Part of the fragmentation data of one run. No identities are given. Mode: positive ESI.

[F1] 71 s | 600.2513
279.1409 5
315.0635 5
397.1312 5
399.2185 7
401.2414 11
412.1609 6
414.1543 31
416.1610 5
468.1657 5
481.2213 14
484.3113 13
496.1613 37
497.1617 10
514.1725 11
582.2467 7
583.2296 47
584.2318 14
598.2599 47
600.2568 999

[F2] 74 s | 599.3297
382.1917 5
399.2189 13
401.2381 6
414.1545 11
425.1979 7
481.2239 15
496.1606 9
582.3058 7
583.2291 19
599.3348 999

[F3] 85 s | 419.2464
283.1290 365
284.1317 51
301.1395 999
302.1427 109
319.2337 644
320.2369 53
419.2497 245

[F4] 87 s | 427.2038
265.1548 45
343.1655 999
344.1689 110
373.1753 174
391.1864 205
409.1965 45

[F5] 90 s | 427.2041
244.0968 44
265.1547 47
343.1655 999
344.1690 107
373.1758 150
391.1867 203
409.1967 48

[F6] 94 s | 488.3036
263.1762 388
267.1346 555
283.1290 639
284.1326 129
291.1715 507
302.2069 140
303.2394 912
305.2180 583
311.1970 444
329.2064 160
339.1913 174
357.2017 133
368.2184 158
384.2114 177
385.2442 999
386.2481 178
387.2240 487
401.2393 412
406.2332 199
407.1595 408
455.1808 164
468.3180 260
470.2963 360
471.3010 139
485.3098 217
486.3291 598
486.3637 265
488.3074 700

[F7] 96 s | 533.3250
291.2025 55
303.2392 10
305.2187 221
306.2213 28
319.2336 9
347.2292 68
348.2318 11
385.2444 23
387.2239 67
388.2265 14
429.2346 153
430.2375 27
531.3497 136
533.3298 999

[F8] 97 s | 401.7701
249.1597 399
250.1628 86
266.1869 384
267.1705 569
268.1742 85
271.1778 77
283.1283 999
284.1338 200
284.1974 282
285.1996 52
288.2030 209
293.2024 66
300.1531 76
301.1397 200
303.2396 66
315.1689 189
316.1720 46
319.2339 919
320.2358 75
345.1792 70
348.1925 189
349.1945 96
355.2700 69
366.2020 212
367.2707 148
384.2137 84
384.2946 56
399.2665 67

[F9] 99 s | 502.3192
283.1290 171
303.2392 127
305.2184 78
319.2340 433
320.2373 62
384.2128 86
401.2398 398
402.2419 63
482.2972 91
484.3128 178
485.3155 50
499.3242 999
500.3264 257
502.3238 548

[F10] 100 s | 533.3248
289.2236 148
303.2390 114
305.2185 117
345.2495 101
385.2443 75
427.2549 112
529.3707 389
530.3735 138
531.3502 999
533.3288 82

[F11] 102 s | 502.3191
283.1290 256
319.2343 891
320.2373 104
384.2127 145
386.2284 37
401.2397 650
402.2427 102
484.3132 292
485.3159 71
499.3235 75
502.3240 999

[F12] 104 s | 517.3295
283.1285 45
301.1392 21
316.1504 65
317.2178 24
319.2340 526
320.2371 66
399.2233 55
401.2391 86
484.3119 28
502.3230 55
513.3393 268
514.3420 113
517.3344 999

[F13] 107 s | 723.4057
409.2431 15
427.2544 61
443.2489 109
444.2514 19
445.2639 27
481.2860 16
561.3586 47
639.3694 68
640.3723 16
669.3806 337
670.3834 88
671.3851 15
687.3900 46
688.3936 18
705.4015 313
706.4039 84
707.4066 16
723.4124 999

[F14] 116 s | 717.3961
319.2342 36
381.1654 49
385.2437 45
399.1755 12
401.2388 28
443.2492 20
499.2733 15
515.2698 27
533.2800 17
561.3594 28
667.4012 13
699.3915 228
700.3931 59
701.3992 14
703.4211 35
713.4227 14
714.3416 10
714.4097 35
715.3845 20
715.4134 19
717.4020 999

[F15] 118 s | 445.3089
367.2701 226
409.2921 779
410.2950 116
427.3027 999
428.3053 126
445.3136 41

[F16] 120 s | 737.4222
257.1497 39
401.2384 15
409.2428 13
427.2541 51
445.2653 17
457.2651 73
458.2679 17
481.2860 16
575.3746 31
653.3852 61
654.3882 20
683.3964 321
684.3987 71
685.4011 16
701.4063 38
702.4092 15
719.4174 281
720.4200 84
721.4203 16
737.4285 999

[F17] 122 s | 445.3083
269.1861 40
367.2698 277
368.2724 42
409.2917 999
410.2947 196
427.3022 938
428.3052 110
442.3128 367
443.3155 135
445.3128 40

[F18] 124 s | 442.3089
269.1856 47
367.2700 294
409.2919 999
410.2944 92
427.3022 708
442.3133 863

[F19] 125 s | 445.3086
367.2701 284
368.2729 42
409.2919 967
410.2946 163
427.3023 999
428.3050 142
442.3131 144
443.3157 53

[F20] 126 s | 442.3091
367.2700 284
409.2920 999
410.2947 71
427.3025 834
428.3048 40
442.3133 509

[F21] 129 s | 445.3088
367.2703 291
368.2733 41
409.2922 989
410.2951 166
427.3028 999
428.3054 125
442.3135 201
443.3163 63

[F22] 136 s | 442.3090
269.1858 28
270.1921 51
367.2703 159
409.2921 461
410.2948 65
427.3023 36
442.3134 999

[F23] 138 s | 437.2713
319.1649 999
320.1683 123
437.2754 468

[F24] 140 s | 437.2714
319.1651 999
320.1684 114
437.2756 470

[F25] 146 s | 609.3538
286.1839 47
303.1699 50
305.1494 116
305.2182 73
319.1648 49
319.2336 54
320.2368 67
321.2391 42
361.2445 65
362.2474 105
363.2499 108
402.2422 62
403.2446 69
444.2528 50
445.2552 87
487.3016 41
505.2646 52
604.4099 66
605.4124 999
606.4146 182
607.3809 142
609.3598 488

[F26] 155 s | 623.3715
303.1700 23
303.2389 42
305.2181 201
306.2210 22
319.1650 378
320.1682 64
401.2390 72
437.2755 32
519.2806 123
520.2838 31
621.3962 307
623.3754 999

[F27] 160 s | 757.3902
243.1336 50
401.2390 43
443.2500 999
444.2530 206
497.2604 492
498.2632 87
515.2710 402
516.2736 87
739.3871 231
740.3897 79

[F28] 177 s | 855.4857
319.2337 129
388.2186 183
401.2382 40
443.2497 999
444.2520 157
561.3596 357
562.3625 58
613.3665 641
614.3676 144
630.3447 121
855.4925 294

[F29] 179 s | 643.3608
243.1335 328
244.1373 49
283.1285 78
283.1649 80
319.2336 236
320.1678 49
320.2370 45
327.1912 249
361.2445 186
385.2440 43
401.2389 578
402.2417 107
427.2538 48
443.2496 963
444.2522 194
483.2443 61
503.3546 77
561.3588 119
572.3392 206
599.3751 70
601.3547 999
602.3575 291
615.3696 97
639.3688 131
639.3960 310
640.3696 52
640.3970 56
641.4197 47

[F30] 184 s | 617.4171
303.2391 64
305.2185 166
306.2212 17
313.2122 193
314.2155 28
401.2394 139
402.2423 18
431.3226 28
513.3282 88
514.3311 22
615.4438 383
617.4230 999

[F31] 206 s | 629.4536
303.2391 160
304.2426 18
305.2185 205
306.2214 20
319.1651 42
319.2336 17
327.2281 280
328.2309 33
385.2445 26
387.2236 13
401.2394 166
402.2424 18
445.3377 41
527.3431 109
528.3464 24
625.3521 21
629.4595 999

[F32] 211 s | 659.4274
299.1966 729
300.1996 92
319.2336 90
339.2277 74
361.2446 999
362.2477 161
401.2394 569
402.2423 85
417.3069 46
443.2495 49
499.3125 483
500.3155 138
657.4544 787

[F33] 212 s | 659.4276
299.1965 267
319.2338 116
339.2276 102
361.2445 370
362.2475 53
401.2393 266
499.3123 165
500.3154 47
539.3432 49
657.4540 999

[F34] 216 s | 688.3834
243.1333 134
283.1287 44
285.1807 52
313.2115 43
319.1650 999
319.2335 68
320.1683 173
361.2439 68
401.2392 258
415.2545 88
443.2500 443
444.2524 93
445.3015 54
448.2760 140
497.2604 49
519.2801 200
520.2842 44
561.3585 41
615.3702 387
616.3732 105
637.3901 41
685.3533 89

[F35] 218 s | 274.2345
244.0158 70
254.0382 145
256.2266 127
256.2655 157
257.2294 46
257.2668 50
258.0438 50
272.0488 999

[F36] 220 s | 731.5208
243.1338 7
319.2336 41
395.2902 31
401.2388 29
443.2495 40
444.2522 7
490.2653 53
491.2680 11
595.4050 21
713.5167 123
714.5193 33
715.5222 5
729.5100 19
731.5271 999

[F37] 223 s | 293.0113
275.0041 999
276.0066 187
277.0006 256

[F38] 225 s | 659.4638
313.2121 24
319.2339 116
320.2373 12
341.2435 103
342.2464 13
345.2493 9
347.2290 27
401.2393 100
402.2424 12
459.3533 13
513.3274 11
541.3592 54
542.3621 11
659.4697 999

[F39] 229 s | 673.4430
313.2120 691
314.2154 113
361.2444 999
362.2476 173
401.2393 526
402.2422 81
431.3221 49
443.2492 43
513.3278 512
514.3310 166
671.4695 264

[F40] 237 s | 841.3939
313.2125 5
319.1651 18
320.1679 5
323.1265 10
361.2441 5
401.2384 13
427.2541 7
443.2496 48
444.2516 7
513.3272 8
519.2798 12
523.2424 16
525.2387 6
531.2653 9
545.2661 6
602.4484 9
604.4269 18
614.2507 6
838.5630 6
841.4020 999

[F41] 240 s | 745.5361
305.2180 8
319.1650 14
319.2335 46
347.2288 17
361.2433 9
381.2745 7
401.2384 37
402.2421 6
409.3027 26
427.3165 5
441.2948 7
443.2497 11
581.3874 7
587.3741 9
609.4205 14
725.5156 34
726.5181 14
727.5307 59
728.5334 18
741.3773 10
742.4135 5
742.4617 6
743.4298 35
743.5269 123
745.5429 999

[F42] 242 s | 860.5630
418.3269 114
443.2499 999
444.2529 157
561.3596 58
618.4432 904
619.4463 222
860.5699 142

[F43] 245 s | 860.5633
243.1334 48
401.2383 50
418.3270 103
443.2500 999
444.2528 146
561.3594 72
618.4429 808
619.4461 211
860.5695 119

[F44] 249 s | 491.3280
407.2905 999
408.2935 206
419.2899 73
437.3004 233
438.3035 58
455.3114 60
473.3218 70

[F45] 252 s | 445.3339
255.2431 176
260.1964 443
266.2105 212
266.2467 362
267.2425 110
269.1890 119
270.2065 121
271.2020 283
272.1742 119
273.2536 188
280.2279 108
282.2442 153
283.1283 113
284.2587 137
297.0687 160
319.2344 157
327.2274 121
329.1820 999
330.1843 105
409.2910 325
426.3036 260
427.3077 228
441.2566 107
442.2737 108
443.2307 168
443.2671 147
443.3264 208
445.3366 826

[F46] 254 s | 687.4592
327.2279 718
328.2310 114
361.2445 999
362.2474 137
401.2393 441
402.2422 55
445.3377 45
527.3436 523
528.3464 134
685.4853 229

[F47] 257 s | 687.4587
327.2279 708
328.2309 116
344.2797 205
354.2247 87
361.2446 999
362.2473 154
401.2394 398
402.2426 65
443.2492 42
445.3382 43
527.3436 446
528.3463 114
668.3849 209
669.3867 51
685.4844 180

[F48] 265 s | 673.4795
303.2382 15
305.2182 100
306.2210 10
319.2328 10
369.2747 91
370.2776 16
385.2426 7
387.2239 11
401.2387 74
402.2417 10
427.3018 15
487.3841 13
540.0843 21
541.0885 6
569.3893 39
570.3925 14
670.1465 11
671.4704 9
671.5056 138
673.4855 999

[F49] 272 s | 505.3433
331.1356 80
355.2949 46
421.3059 999
422.3089 231
433.3048 64
451.3157 259
452.3192 75
469.3267 59
487.3374 70
505.3414 51

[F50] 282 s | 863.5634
383.2897 15
401.2387 11
427.2549 13
441.2078 8
583.3417 16
583.4052 20
652.3267 16
701.5148 11
779.5269 17
780.5289 9
809.5378 87
810.5402 28
811.5428 7
827.5474 21
828.5501 6
845.5598 152
846.5616 47
847.5645 10
863.5712 999

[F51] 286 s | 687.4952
303.2387 22
305.2183 99
306.2210 11
383.2902 117
384.2932 16
401.2390 70
501.3999 13
583.4058 49
584.4084 13
685.5218 236
687.5011 999

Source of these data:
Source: Streptomyces sp. S29 and Botrytis cinerea
Instrument: Bruker maXis II
Preparation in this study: Sec-butanol extracts of ISP2 cultures, desferrioxamine-rich fractions, LC-MS on a Bruker maXis II.
Sample: treatment: co-culture with Botrytis cinerea; medium: ISP2
Data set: Lupine rhizosphere culture collection - Streptomyces sp. S29 coculture dataset
MassIVE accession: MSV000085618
